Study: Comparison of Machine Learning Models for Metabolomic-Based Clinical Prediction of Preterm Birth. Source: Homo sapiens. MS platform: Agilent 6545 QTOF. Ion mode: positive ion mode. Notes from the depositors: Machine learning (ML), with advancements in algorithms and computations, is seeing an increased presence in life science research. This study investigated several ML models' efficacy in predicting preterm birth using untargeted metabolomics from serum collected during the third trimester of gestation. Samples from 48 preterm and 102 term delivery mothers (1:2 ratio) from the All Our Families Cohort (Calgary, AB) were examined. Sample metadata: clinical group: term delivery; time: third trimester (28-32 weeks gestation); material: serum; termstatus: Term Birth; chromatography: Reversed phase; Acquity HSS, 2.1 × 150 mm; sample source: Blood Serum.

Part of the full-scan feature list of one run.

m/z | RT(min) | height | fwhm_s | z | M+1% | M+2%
359.166 | 3.93 | 1.9e3 | 7 | - | - | -
197.128 | 3.93 | 1.3e3 | 4 | - | - | -
252.083 | 3.93 | 9.4e2 | 4 | - | - | -
404.214 | 3.93 | 4.9e3 | 7 | 1 | 21 | -
478.250 | 3.93 | 2.1e3 | 7 | 1 | 26 | 23
88.039 | 3.93 | 2.1e3 | 3 | - | - | -
650.312 | 3.93 | 1.4e3 | 3 | 1 | 34 | -
521.295 | 3.93 | 1.4e3 | 10 | 1 | 28 | -
208.094 | 3.93 | 1.4e3 | 4 | - | - | -
490.250 | 3.93 | 1.2e3 | 5 | 1 | 31 | -
301.125 | 3.93 | 9.1e2 | 10 | - | - | -
437.224 | 3.93 | 7.8e2 | 4 | - | - | -
289.124 | 3.94 | 4.7e3 | 4 | 1 | 12 | -
125.059 | 3.94 | 4.3e3 | 3 | - | - | -
190.083 | 3.94 | 2.7e3 | 4 | 1 | 11 | -
543.277 | 3.94 | 1.9e3 | 15 | 1 | 27 | -
191.030 | 3.94 | 1.1e3 | 4 | - | - | -
125.541 | 3.94 | 1.1e3 | 5 | - | - | -
280.122 | 3.94 | 8.5e2 | 9 | - | - | -
194.117 | 3.95 | 3.1e3 | 3 | - | - | -
147.040 | 3.95 | 1.7e3 | 3 | - | - | -
445.230 | 3.95 | 1.6e3 | 5 | - | - | -
344.226 | 3.95 | 2.0e3 | 3 | 1 | 19 | -
195.062 | 3.95 | 1.7e3 | 9 | - | - | -
123.080 | 3.95 | 1.7e3 | 5 | - | - | -
471.256 | 3.95 | 8.3e2 | 17 | - | - | -
303.131 | 3.96 | 2.1e3 | 4 | 1 | 16 | -
160.132 | 3.96 | 1.3e3 | 3 | - | - | -
256.118 | 3.96 | 8.4e2 | 5 | - | - | -
241.068 | 3.96 | 8.1e2 | 4 | - | - | -
255.170 | 3.96 | 2.7e3 | 3 | 1 | 14 | -
176.068 | 3.96 | 2.4e3 | 4 | - | - | -
124.076 | 3.96 | 1.0e3 | 4 | - | - | -
101.020 | 3.96 | 9.7e2 | 4 | - | - | -
170.081 | 3.96 | 9.1e2 | 4 | - | - | -
413.214 | 3.96 | 7.3e2 | 4 | - | - | -
345.177 | 3.97 | 1.8e3 | 4 | 1 | 16 | -
163.038 | 3.97 | 1.7e3 | 3 | - | - | -
192.062 | 3.97 | 2.5e3 | 4 | - | - | -
654.346 | 3.97 | 2.3e3 | 7 | - | - | -
211.057 | 3.97 | 2.2e3 | 5 | - | - | -
499.251 | 3.97 | 1.5e3 | 5 | 1 | 27 | -
207.071 | 3.97 | 1.0e3 | 3 | - | - | -
589.319 | 3.98 | 4.3e3 | 16 | 1 | 26 | -
257.099 | 3.98 | 1.7e3 | 11 | - | - | -
263.073 | 3.98 | 1.3e3 | 4 | - | - | -
269.185 | 3.98 | 7.9e2 | 3 | - | - | -
686.371 | 3.98 | 7.8e2 | 9 | - | - | -
183.101 | 3.99 | 5.0e3 | 8 | - | - | -
183.062 | 3.99 | 3.0e3 | 3 | 1 | 9 | -
218.138 | 3.99 | 7.7e2 | 4 | - | - | -
203.028 | 3.99 | 7.3e2 | 4 | - | - | -
144.080 | 4.00 | 5.9e3 | 3 | 1 | 10 | -
388.219 | 4.00 | 3.7e3 | 3 | 1 | 20 | -
764.429 | 4.00 | 2.8e3 | 6 | - | - | -
386.203 | 4.00 | 2.3e3 | 14 | 1 | 25 | -
189.013 | 4.00 | 1.8e3 | 3 | - | - | -
147.030 | 4.00 | 1.0e3 | 45 | - | - | -
360.193 | 4.00 | 8.7e2 | 4 | - | - | -
631.329 | 4.00 | 8.1e2 | 13 | - | - | -
151.073 | 4.01 | 1.7e3 | 4 | - | - | -
154.049 | 4.01 | 1.0e3 | 3 | - | - | -
427.230 | 4.01 | 9.4e2 | 7 | - | - | -
284.139 | 4.01 | 8.2e2 | 4 | - | - | -
285.154 | 4.01 | 7.7e2 | 4 | - | - | -
559.308 | 4.01 | 2.9e3 | 19 | - | - | -
305.147 | 4.02 | 1.6e3 | 4 | 1 | 22 | -
290.158 | 4.02 | 1.3e3 | 4 | - | - | -
226.106 | 4.02 | 9.1e2 | 9 | - | - | -
179.067 | 4.02 | 4.5e3 | 4 | 1 | 9 | -
363.161 | 4.02 | 4.4e3 | 3 | 1 | 14 | -
158.117 | 4.02 | 1.4e3 | 8 | - | - | -
97.064 | 4.02 | 1.1e3 | 8 | - | - | -
307.161 | 4.02 | 1.1e3 | 6 | - | - | -
192.100 | 4.02 | 1.1e3 | 13 | - | - | -
223.152 | 4.02 | 9.6e2 | 4 | - | - | -
269.138 | 4.02 | 7.7e2 | 2 | - | - | -
255.120 | 4.03 | 4.3e3 | 8 | - | - | -
728.381 | 4.03 | 2.5e3 | 5 | 1 | 38 | 11
154.122 | 4.03 | 1.3e3 | 4 | - | - | -
95.085 | 4.03 | 1.2e3 | 9 | - | - | -
557.293 | 4.03 | 1.1e3 | 23 | - | - | -
301.151 | 4.03 | 1.0e3 | 5 | - | - | -
548.292 | 4.03 | 9.0e2 | 8 | - | - | -
603.333 | 4.03 | 9.0e2 | 8 | - | - | -
198.110 | 4.03 | 1.3e3 | 7 | - | - | -
612.334 | 4.03 | 1.3e3 | 21 | - | - | -
700.387 | 4.04 | 5.1e3 | 11 | 1 | 34 | 8
667.376 | 4.04 | 2.1e3 | 8 | - | - | -
281.135 | 4.04 | 7.3e2 | 8 | - | - | -
536.270 | 4.04 | 2.7e3 | 3 | 1 | 24 | -
196.058 | 4.05 | 3.8e3 | 3 | - | - | -
128.070 | 4.05 | 8.2e2 | 4 | - | - | -
196.095 | 4.06 | 3.9e3 | 4 | - | - | -
525.284 | 4.06 | 9.2e2 | 6 | - | - | -
189.050 | 4.06 | 2.2e3 | 3 | - | - | -
213.073 | 4.06 | 8.4e2 | 4 | - | - | -
594.324 | 4.07 | 3.2e3 | 14 | 1 | 32 | -
463.289 | 4.07 | 1.6e3 | 3 | 1 | 23 | -
524.282 | 4.07 | 2.8e3 | 7 | - | - | -
165.048 | 4.07 | 2.1e3 | 4 | 1 | 16 | -
284.184 | 4.07 | 8.7e2 | 4 | - | - | -
100.075 | 4.08 | 2.3e3 | 12 | - | - | -
293.185 | 4.08 | 1.2e3 | 4 | 1 | 26 | -
214.180 | 4.08 | 1.4e3 | 3 | - | - | -
169.084 | 4.08 | 1.1e3 | 10 | - | - | -
211.057 | 4.09 | 1.8e3 | 4 | - | - | -
155.106 | 4.09 | 9.5e2 | 5 | - | - | -
275.079 | 4.09 | 1.3e3 | 5 | - | - | -
377.140 | 4.09 | 9.9e2 | 3 | - | - | -
753.448 | 4.09 | 8.3e2 | 2 | - | - | -
209.078 | 4.10 | 5.3e3 | 4 | 1 | 10 | -
128.107 | 4.10 | 4.9e3 | 3 | 1 | 10 | -
297.130 | 4.10 | 1.8e3 | 7 | - | - | -
414.198 | 4.10 | 1.3e3 | 4 | 1 | 29 | -
115.040 | 4.11 | 1.1e3 | 5 | - | - | -
640.360 | 4.11 | 3.5e3 | 11 | 1 | 19 | -
616.368 | 4.11 | 1.9e3 | 12 | 1 | 39 | -
211.143 | 4.11 | 1.4e3 | 4 | - | - | -
138.054 | 4.11 | 1.2e3 | 3 | - | - | -
160.036 | 4.11 | 1.1e3 | 3 | - | - | -
235.070 | 4.11 | 9.9e2 | 5 | - | - | -
317.206 | 4.12 | 3.8e3 | 3 | - | - | -
441.245 | 4.12 | 2.6e3 | 7 | - | - | -
308.688 | 4.12 | 1.1e3 | 10 | - | - | -
655.348 | 4.12 | 7.5e2 | 6 | - | - | -
255.083 | 4.12 | 1.5e3 | 6 | - | - | -
632.363 | 4.12 | 1.2e3 | 5 | 1 | 32 | -
398.203 | 4.12 | 9.2e2 | 11 | - | - | -
316.685 | 4.12 | 8.2e2 | 5 | - | - | -
264.124 | 4.13 | 1.7e3 | 4 | - | - | -
289.151 | 4.13 | 1.7e3 | 18 | - | - | -
61.007 | 4.13 | 1.1e3 | 37 | - | - | -
243.084 | 4.13 | 2.1e3 | 3 | - | - | -
182.095 | 4.13 | 1.6e3 | 4 | - | - | -
601.319 | 4.13 | 9.6e2 | 12 | 1 | 39 | -
472.240 | 4.13 | 9.3e2 | 8 | - | - | -
335.658 | 4.13 | 9.0e2 | 4 | - | - | -
153.090 | 4.14 | 8.7e2 | 5 | - | - | -
177.050 | 4.14 | 8.1e2 | 4 | - | - | -
444.245 | 4.14 | 7.9e2 | 25 | - | - | -
203.139 | 4.14 | 3.7e3 | 3 | 1 | 11 | -
251.124 | 4.14 | 2.7e3 | 3 | 1 | 21 | -
186.068 | 4.14 | 2.5e3 | 3 | - | - | -
141.091 | 4.15 | 2.1e3 | 3 | - | - | -
202.083 | 4.15 | 1.7e3 | 4 | - | - | -
95.049 | 4.15 | 1.4e3 | 4 | - | - | -
254.137 | 4.16 | 1.0e3 | 4 | - | - | -
177.100 | 4.16 | 9.8e2 | 3 | - | - | -
201.110 | 4.17 | 1.6e3 | 4 | - | - | -
205.084 | 4.17 | 1.3e3 | 3 | - | - | -
263.138 | 4.17 | 1.1e3 | 3 | - | - | -
185.078 | 4.17 | 4.4e3 | 4 | - | - | -
753.449 | 4.17 | 2.9e3 | 2 | 1 | 35 | -
221.128 | 4.17 | 1.4e3 | 3 | - | - | -
305.146 | 4.17 | 1.0e3 | 3 | - | - | -
202.596 | 4.17 | 9.5e2 | 3 | - | - | -
152.036 | 4.18 | 1.1e3 | 4 | - | - | -
253.152 | 4.18 | 9.2e2 | 4 | - | - | -
626.350 | 4.19 | 5.1e3 | 20 | 1 | 29 | -
263.051 | 4.19 | 3.9e3 | 3 | 1 | 11 | -
160.133 | 4.19 | 3.4e3 | 3 | - | - | -
213.073 | 4.19 | 2.4e3 | 3 | - | - | -
550.259 | 4.19 | 1.8e3 | 3 | 2 | 51 | -
372.497 | 4.19 | 1.6e3 | 3 | 3 | 49 | -
207.099 | 4.19 | 1.3e3 | 6 | - | - | -
114.128 | 4.19 | 1.2e3 | 3 | - | - | -
223.059 | 4.19 | 9.9e2 | 4 | - | - | -
333.149 | 4.19 | 3.0e3 | 4 | - | - | -
105.033 | 4.19 | 2.1e3 | 3 | - | - | -
180.065 | 4.19 | 1.9e3 | 3 | - | - | -
839.450 | 4.19 | 1.6e3 | 18 | 1 | 45 | -
509.271 | 4.19 | 1.3e3 | 19 | - | - | -
149.023 | 4.19 | 8.7e2 | 4 | - | - | -
202.047 | 4.20 | 9.9e2 | 4 | - | - | -
350.206 | 4.20 | 1.9e3 | 3 | 1 | 21 | -
197.115 | 4.20 | 1.8e3 | 4 | - | - | -
778.445 | 4.20 | 1.5e3 | 9 | - | - | -
218.063 | 4.20 | 1.0e3 | 3 | - | - | -
291.166 | 4.21 | 2.3e3 | 7 | 1 | 19 | -
345.178 | 4.21 | 2.2e3 | 5 | 1 | 17 | -
227.149 | 4.21 | 1.7e3 | 3 | - | - | -
364.723 | 4.21 | 8.0e2 | 12 | - | - | -
407.187 | 4.22 | 2.7e3 | 3 | 1 | 18 | -
497.271 | 4.22 | 2.6e3 | 21 | - | - | -
193.143 | 4.22 | 2.6e3 | 6 | - | - | -
811.455 | 4.23 | 5.5e3 | 11 | 1 | 36 | 11
148.562 | 4.23 | 9.7e2 | 3 | - | - | -
742.397 | 4.23 | 8.8e2 | 19 | - | - | -
301.095 | 4.23 | 7.8e2 | 3 | - | - | -
420.834 | 4.23 | 7.6e2 | 5 | - | - | -
402.862 | 4.23 | 3.4e3 | 3 | 3 | 64 | -
269.135 | 4.23 | 2.9e3 | 3 | 1 | 16 | -
123.080 | 4.23 | 2.0e3 | 4 | 1 | 18 | -
625.771 | 4.23 | 1.7e3 | 3 | 2 | 79 | -
714.401 | 4.23 | 1.1e3 | 14 | 1 | 42 | -
659.360 | 4.23 | 1.0e3 | 5 | 1 | 36 | -
311.885 | 4.24 | 3.5e3 | 3 | 2 | 24 | -
622.762 | 4.24 | 2.4e3 | 4 | 2 | 57 | -
312.136 | 4.24 | 2.3e3 | 4 | - | - | -
235.093 | 4.24 | 1.8e3 | 9 | 1 | 20 | -
513.302 | 4.24 | 1.2e3 | 3 | 1 | 28 | -
278.098 | 4.24 | 1.2e3 | 6 | - | - | -
610.319 | 4.24 | 1.1e3 | 5 | 1 | 43 | -
353.490 | 4.24 | 3.5e3 | 3 | 3 | 46 | -
723.402 | 4.24 | 1.8e3 | 12 | 1 | 36 | -
287.144 | 4.24 | 1.6e3 | 4 | - | - | -
116.107 | 4.24 | 1.0e3 | 4 | - | - | -
521.748 | 4.25 | 2.8e3 | 3 | 2 | 61 | -
797.439 | 4.25 | 9.5e2 | 11 | - | - | -
116.550 | 4.25 | 8.4e2 | 6 | - | - | -
532.739 | 4.25 | 8.2e2 | 3 | 2 | 55 | -
538.299 | 4.25 | 7.7e2 | 10 | - | - | -
686.807 | 4.25 | 4.8e3 | 3 | 2 | 65 | -
670.376 | 4.25 | 4.3e3 | 13 | 1 | 30 | -
635.351 | 4.25 | 3.0e3 | 7 | 1 | 40 | -
450.880 | 4.25 | 2.8e3 | 3 | 3 | 84 | -
705.392 | 4.25 | 2.6e3 | 13 | - | - | -
361.152 | 4.25 | 1.4e3 | 5 | - | - | -
529.730 | 4.25 | 1.3e3 | 3 | 2 | 50 | -
463.529 | 4.26 | 4.1e3 | 3 | 3 | 65 | -
751.428 | 4.26 | 3.7e3 | 13 | 1 | 20 | 13
765.416 | 4.26 | 3.1e3 | 12 | 1 | 36 | -
347.898 | 4.26 | 2.4e3 | 4 | 2 | 36 | -
348.149 | 4.26 | 2.1e3 | 3 | - | - | -
950.518 | 4.26 | 1.7e3 | 12 | 1 | 49 | -
668.361 | 4.26 | 1.7e3 | 11 | - | - | -
694.789 | 4.26 | 1.3e3 | 3 | 2 | 81 | -
253.141 | 4.26 | 1.0e3 | 4 | - | - | -
653.368 | 4.27 | 3.0e3 | 17 | - | - | -
643.290 | 4.27 | 1.5e3 | 4 | 2 | 65 | -
434.518 | 4.27 | 1.3e3 | 4 | 3 | 62 | -
697.797 | 4.27 | 1.1e3 | 3 | 2 | 89 | -
889.513 | 4.27 | 1.0e3 | 10 | - | - | -
326.140 | 4.27 | 8.6e2 | 4 | - | - | -
727.436 | 4.27 | 1.1e3 | 11 | - | - | -
421.869 | 4.27 | 1.0e3 | 3 | 3 | 70 | -
706.394 | 4.27 | 1.0e3 | 13 | - | - | -
207.062 | 4.28 | 1.4e3 | 8 | - | - | -
175.072 | 4.28 | 1.2e3 | 4 | - | - | -
287.139 | 4.28 | 1.2e3 | 3 | - | - | -
768.847 | 4.28 | 1.1e3 | 3 | 2 | 82 | -
179.154 | 4.28 | 9.0e2 | 3 | - | - | -
269.099 | 4.28 | 8.9e2 | 9 | - | - | -
209.078 | 4.29 | 2.7e3 | 4 | - | - | -
177.052 | 4.29 | 2.4e3 | 4 | - | - | -
319.170 | 4.29 | 9.6e2 | 2 | - | - | -
372.219 | 4.29 | 9.6e2 | 8 | 2 | 41 | -
615.334 | 4.29 | 7.5e2 | 12 | - | - | -
273.130 | 4.29 | 2.9e3 | 3 | 1 | 19 | -
208.094 | 4.29 | 2.6e3 | 3 | - | - | -
364.222 | 4.29 | 1.8e3 | 15 | - | - | -
152.070 | 4.29 | 1.4e3 | 3 | - | - | -
555.312 | 4.29 | 9.5e2 | 23 | - | - | -
513.267 | 4.29 | 9.0e2 | 13 | 1 | 32 | -
162.128 | 4.29 | 7.8e2 | 5 | - | - | -
430.746 | 4.30 | 8.9e2 | 12 | 2 | 52 | -
853.465 | 4.30 | 7.3e2 | 14 | - | - | -
227.088 | 4.30 | 3.3e3 | 4 | 1 | 11 | -
552.313 | 4.30 | 2.5e3 | 5 | - | - | -
169.086 | 4.30 | 1.8e3 | 5 | - | - | -
738.421 | 4.30 | 1.4e3 | 26 | 1 | 27 | -
194.115 | 4.30 | 1.4e3 | 8 | - | - | -
669.364 | 4.30 | 7.4e2 | 13 | - | - | -
574.357 | 4.31 | 1.2e3 | 4 | 1 | 38 | -
712.387 | 4.31 | 1.1e3 | 14 | - | - | -
170.096 | 4.31 | 1.1e3 | 4 | - | - | -
363.198 | 4.32 | 5.4e3 | 3 | 1 | 14 | -
234.109 | 4.32 | 5.0e3 | 3 | 1 | 10 | -
922.524 | 4.32 | 4.4e3 | 7 | - | - | -
254.174 | 4.32 | 1.4e3 | 4 | - | - | -
737.419 | 4.32 | 4.3e3 | 22 | - | - | -
267.120 | 4.32 | 3.2e3 | 5 | 1 | 13 | -
432.278 | 4.32 | 1.7e3 | 3 | - | - | -
202.180 | 4.32 | 1.6e3 | 3 | - | - | -
215.022 | 4.32 | 7.6e2 | 8 | - | - | -
313.152 | 4.32 | 7.3e2 | 4 | - | - | -
781.444 | 4.33 | 3.5e3 | 15 | - | - | -
456.248 | 4.33 | 2.0e3 | 3 | 1 | 29 | -
271.114 | 4.33 | 1.8e3 | 4 | - | - | -
418.229 | 4.33 | 9.7e2 | 15 | - | - | -
254.135 | 4.33 | 2.4e3 | 3 | - | - | -
923.526 | 4.33 | 2.0e3 | 12 | 1 | 27 | -
876.485 | 4.34 | 2.3e3 | 13 | 1 | 41 | -
386.203 | 4.34 | 1.7e3 | 4 | 1 | 23 | -
560.311 | 4.34 | 8.6e2 | 30 | - | - | -
376.906 | 4.34 | 4.4e3 | 3 | - | - | -
752.302 | 4.34 | 3.6e3 | 3 | 2 | 70 | -
174.068 | 4.34 | 1.8e3 | 3 | - | - | -
496.549 | 4.34 | 1.5e3 | 3 | 3 | 63 | -
763.293 | 4.34 | 1.3e3 | 3 | 2 | 68 | -
766.301 | 4.34 | 8.5e2 | 4 | 2 | 84 | -
176.066 | 4.34 | 7.3e2 | 4 | - | - | -
755.311 | 4.35 | 2.7e3 | 3 | 2 | 80 | -
214.105 | 4.35 | 2.3e3 | 4 | - | - | -
507.195 | 4.35 | 1.2e3 | 3 | 3 | 60 | -
779.432 | 4.35 | 1.4e3 | 20 | 1 | 41 | -
782.447 | 4.36 | 1.4e3 | 17 | - | - | -
211.131 | 4.36 | 7.8e2 | 7 | - | - | -
247.141 | 4.37 | 1.1e3 | 3 | - | - | -
99.080 | 4.37 | 7.3e2 | 4 | - | - | -
862.495 | 4.37 | 2.8e3 | 12 | 1 | 27 | -
136.075 | 4.37 | 1.5e3 | 6 | - | - | -
583.309 | 4.37 | 1.2e3 | 6 | 1 | 39 | -
179.067 | 4.37 | 1.0e3 | 5 | - | - | -
189.050 | 4.37 | 1.0e3 | 4 | - | - | -
825.468 | 4.37 | 8.8e2 | 17 | - | - | -
420.257 | 4.37 | 8.7e2 | 13 | - | - | -
273.095 | 4.37 | 7.5e2 | 4 | - | - | -
114.091 | 4.38 | 2.0e3 | 5 | - | - | -
400.219 | 4.38 | 1.9e3 | 14 | 1 | 30 | -
166.123 | 4.38 | 1.1e3 | 4 | - | - | -
620.340 | 4.38 | 1.2e3 | 17 | 1 | 41 | -
987.559 | 4.38 | 1.0e3 | 25 | - | - | -
402.198 | 4.38 | 7.4e2 | 14 | - | - | -
303.140 | 4.39 | 4.5e3 | 7 | 1 | 14 | -
239.088 | 4.39 | 2.9e3 | 17 | 1 | 17 | -
120.056 | 4.39 | 1.4e3 | 4 | - | - | -
721.389 | 4.39 | 1.0e3 | 6 | 1 | 49 | -
451.213 | 4.39 | 1.9e3 | 3 | 1 | 20 | -
238.107 | 4.39 | 7.8e2 | 9 | - | - | -
419.756 | 4.40 | 1.5e3 | 12 | - | - | -
765.339 | 4.40 | 8.8e2 | 4 | 1 | 40 | -
235.070 | 4.40 | 1.7e3 | 3 | - | - | -
816.460 | 4.40 | 1.6e3 | 14 | - | - | -
161.057 | 4.40 | 9.5e2 | 4 | - | - | -
525.268 | 4.40 | 8.1e2 | 6 | - | - | -
377.176 | 4.41 | 1.7e3 | 3 | 1 | 17 | -
739.328 | 4.41 | 2.6e3 | 3 | 2 | 56 | -
506.276 | 4.41 | 1.3e3 | 13 | 2 | 55 | -
666.380 | 4.41 | 9.3e2 | 22 | - | - | -
609.789 | 4.42 | 1.8e3 | 3 | 2 | 64 | -
427.753 | 4.42 | 1.1e3 | 11 | - | - | -
284.146 | 4.42 | 9.9e2 | 4 | - | - | -
380.253 | 4.42 | 9.7e2 | 4 | - | - | -
223.094 | 4.43 | 5.0e3 | 7 | 1 | 13 | -
225.073 | 4.43 | 2.1e3 | 6 | - | - | -
303.166 | 4.43 | 1.4e3 | 14 | - | - | -
486.280 | 4.43 | 1.3e3 | 11 | - | - | -
183.101 | 4.43 | 1.1e3 | 6 | - | - | -
497.773 | 4.43 | 9.5e2 | 12 | - | - | -
267.170 | 4.43 | 9.1e2 | 4 | - | - | -
990.568 | 4.44 | 2.6e3 | 13 | - | - | -
255.120 | 4.44 | 2.4e3 | 7 | 1 | 18 | -
892.512 | 4.44 | 2.2e3 | 17 | 1 | 47 | -
746.419 | 4.44 | 1.7e3 | 10 | 1 | 55 | 22
475.289 | 4.44 | 1.6e3 | 13 | - | - | -
663.381 | 4.44 | 1.5e3 | 10 | - | - | -
516.758 | 4.44 | 1.4e3 | 4 | 2 | 57 | -
172.133 | 4.44 | 9.7e2 | 3 | - | - | -
347.159 | 4.44 | 2.4e3 | 3 | 1 | 22 | -
263.115 | 4.44 | 1.2e3 | 4 | 3 | 61 | -
394.167 | 4.44 | 9.5e2 | 3 | 2 | 46 | -
171.100 | 4.45 | 1.6e3 | 4 | - | - | -
258.131 | 4.45 | 1.5e3 | 10 | - | - | -
287.174 | 4.45 | 7.8e2 | 4 | - | - | -
191.067 | 4.46 | 4.9e3 | 4 | 1 | 12 | -
253.153 | 4.46 | 1.1e3 | 4 | - | - | -
217.105 | 4.46 | 8.2e2 | 6 | - | - | -
989.565 | 4.46 | 5.4e3 | 13 | - | - | -
476.302 | 4.47 | 1.7e3 | 3 | - | - | -
209.115 | 4.48 | 3.3e3 | 4 | - | - | -
973.563 | 4.48 | 2.0e3 | 13 | 1 | 30 | -
257.099 | 4.48 | 2.0e3 | 5 | - | - | -
254.174 | 4.48 | 1.5e3 | 4 | - | - | -
808.831 | 4.48 | 1.1e3 | 3 | 2 | 59 | -
475.791 | 4.48 | 9.7e2 | 11 | - | - | -
433.278 | 4.48 | 9.0e2 | 4 | - | - | -
936.536 | 4.48 | 7.2e2 | 17 | - | - | -
874.502 | 4.48 | 4.8e3 | 14 | 1 | 44 | -
494.274 | 4.48 | 8.0e2 | 11 | 2 | 69 | -
285.129 | 4.49 | 1.2e3 | 8 | - | - | -
505.271 | 4.49 | 8.6e2 | 13 | - | - | -
185.128 | 4.49 | 4.8e3 | 3 | 1 | 13 | -
407.224 | 4.49 | 3.3e3 | 3 | 1 | 15 | -
223.153 | 4.49 | 2.7e3 | 3 | - | - | -
126.091 | 4.49 | 8.0e2 | 4 | - | - | -
267.119 | 4.50 | 3.1e3 | 4 | 1 | 13 | -
331.170 | 4.50 | 9.9e2 | 5 | - | - | -
120.080 | 4.50 | 9.4e2 | 4 | - | - | -
174.127 | 4.50 | 5.7e3 | 7 | 1 | 13 | -
848.487 | 4.50 | 2.8e3 | 22 | 1 | 40 | 13
344.193 | 4.50 | 1.8e3 | 4 | - | - | -
774.449 | 4.50 | 8.3e2 | 16 | - | - | -
175.074 | 4.51 | 1.9e3 | 3 | - | - | -
194.115 | 4.51 | 1.7e3 | 4 | - | - | -
553.308 | 4.51 | 1.2e3 | 16 | 1 | 26 | -
483.286 | 4.51 | 9.9e2 | 13 | 2 | 67 | -
511.287 | 4.52 | 1.8e3 | 18 | - | - | -
541.815 | 4.52 | 1.1e3 | 12 | 2 | 80 | -
927.528 | 4.52 | 9.6e2 | 13 | - | - | -
694.380 | 4.52 | 7.7e2 | 12 | - | - | -
651.297 | 4.53 | 1.1e3 | 3 | 1 | 30 | -
319.163 | 4.53 | 7.6e2 | 4 | - | - | -
890.502 | 4.53 | 8.2e2 | 32 | - | - | -
583.824 | 4.53 | 7.3e2 | 14 | - | - | -
552.806 | 4.54 | 1.5e3 | 14 | 1 | 42 | -
530.823 | 4.54 | 1.5e3 | 12 | - | - | -
172.097 | 4.54 | 1.1e3 | 4 | - | - | -
608.340 | 4.54 | 2.6e3 | 19 | 1 | 39 | -
